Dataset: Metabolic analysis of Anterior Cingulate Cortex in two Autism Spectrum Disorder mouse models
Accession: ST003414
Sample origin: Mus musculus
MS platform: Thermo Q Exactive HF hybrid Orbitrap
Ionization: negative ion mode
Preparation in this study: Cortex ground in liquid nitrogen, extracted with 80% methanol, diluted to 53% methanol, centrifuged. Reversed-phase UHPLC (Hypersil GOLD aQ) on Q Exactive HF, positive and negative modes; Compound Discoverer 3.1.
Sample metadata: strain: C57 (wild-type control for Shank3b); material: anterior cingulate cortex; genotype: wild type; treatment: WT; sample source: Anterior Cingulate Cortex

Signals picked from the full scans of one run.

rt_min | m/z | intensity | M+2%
8.95 | 288.219 | 1.4e5 | -
8.95 | 1245.113 | 1.3e5 | -
8.95 | 201.859 | 8.1e5 | -
8.95 | 991.494 | 5.0e5 | -
8.95 | 115.898 | 2.6e5 | -
8.95 | 708.209 | 1.5e5 | -
8.96 | 707.922 | 2.0e5 | -
8.96 | 264.910 | 1.1e5 | -
8.96 | 198.865 | 3.6e5 | -
8.97 | 326.021 | 2.9e5 | -
8.97 | 325.024 | 2.0e5 | -
8.98 | 185.119 | 2.1e5 | -
8.99 | 115.916 | 1.2e5 | -
8.99 | 273.128 | 2.3e5 | -
8.99 | 235.910 | 1.7e5 | -
9.00 | 231.870 | 1.7e5 | -
9.01 | 116.907 | 1.6e5 | -
9.02 | 236.042 | 1.6e5 | -
9.02 | 115.943 | 2.5e5 | -
9.02 | 116.951 | 2.0e5 | -
9.03 | 1185.350 | 6.8e5 | -
9.03 | 1153.334 | 1.3e5 | -
9.03 | 1185.600 | 1.1e6 | -
9.03 | 1186.102 | 6.2e5 | -
9.04 | 235.963 | 1.1e5 | -
9.05 | 1153.585 | 2.1e5 | -
9.05 | 1153.836 | 1.6e5 | -
9.05 | 1154.086 | 1.3e5 | -
9.06 | 1185.099 | 3.1e5 | -
9.06 | 116.953 | 1.5e5 | -
9.06 | 115.916 | 1.1e5 | -
9.07 | 235.040 | 1.6e5 | -
9.08 | 115.925 | 1.6e5 | -
9.08 | 235.906 | 1.5e5 | -
9.08 | 116.933 | 1.1e5 | -
9.08 | 115.925 | 1.6e5 | -
9.08 | 116.931 | 1.4e5 | -
9.08 | 235.988 | 1.1e5 | -
9.10 | 115.899 | 2.1e5 | -
9.11 | 115.916 | 1.1e5 | -
9.12 | 138.020 | 7.0e5 | -
9.12 | 235.906 | 1.6e5 | -
9.13 | 1077.217 | 1.1e5 | -
9.13 | 115.944 | 2.3e5 | -
9.15 | 214.145 | 4.4e5 | -
9.15 | 1334.610 | 1.1e5 | -
9.16 | 115.945 | 1.9e5 | -
9.16 | 1334.860 | 1.7e5 | -
9.16 | 116.953 | 1.4e5 | -
9.16 | 1335.362 | 1.2e5 | -
9.17 | 115.916 | 1.2e5 | -
9.17 | 462.193 | 1.7e5 | -
9.17 | 1335.112 | 1.5e5 | -
9.17 | 888.067 | 1.5e5 | -
9.18 | 887.734 | 1.1e5 | -
9.19 | 1335.614 | 1.1e5 | -
9.20 | 115.899 | 2.1e5 | -
9.20 | 116.907 | 1.4e5 | -
9.23 | 235.912 | 1.4e5 | -
9.23 | 115.916 | 1.2e5 | -
9.24 | 858.724 | 1.1e5 | -
9.25 | 115.944 | 2.4e5 | -
9.25 | 116.952 | 1.6e5 | -
9.25 | 235.988 | 1.1e5 | -
9.25 | 235.905 | 1.0e5 | -
9.26 | 115.898 | 2.3e5 | -
9.26 | 116.906 | 1.6e5 | -
9.27 | 236.036 | 1.0e5 | -
9.27 | 200.174 | 1.4e5 | -
9.29 | 115.916 | 1.1e5 | -
9.31 | 235.912 | 1.4e5 | -
9.31 | 237.978 | 1.1e5 | -
9.32 | 977.999 | 1.6e5 | -
9.32 | 651.998 | 1.2e5 | -
9.33 | 987.494 | 2.4e5 | -
9.33 | 116.906 | 1.6e5 | -
9.33 | 115.899 | 2.4e5 | -
9.33 | 978.500 | 1.7e5 | -
9.34 | 986.826 | 1.9e5 | -
9.34 | 987.829 | 1.6e5 | -
9.35 | 949.146 | 1.6e5 | -
9.35 | 843.374 | 1.2e5 | -
9.35 | 115.924 | 1.5e5 | -
9.35 | 116.932 | 1.3e5 | -
9.35 | 949.480 | 1.2e5 | -
9.36 | 115.944 | 2.2e5 | -
9.36 | 1182.849 | 3.9e5 | -
9.36 | 144.046 | 3.1e5 | -
9.36 | 115.899 | 2.2e5 | -
9.37 | 1182.599 | 3.1e5 | -
9.37 | 1182.348 | 1.2e5 | -
9.37 | 235.040 | 1.5e5 | -
9.37 | 235.906 | 1.2e5 | -
9.38 | 236.036 | 1.1e5 | -
9.39 | 235.988 | 1.2e5 | -
9.39 | 115.943 | 2.2e5 | -
9.44 | 159.103 | 1.8e5 | -
9.45 | 1232.878 | 3.4e5 | -
9.45 | 1232.627 | 2.8e5 | -
9.45 | 115.925 | 1.4e5 | -
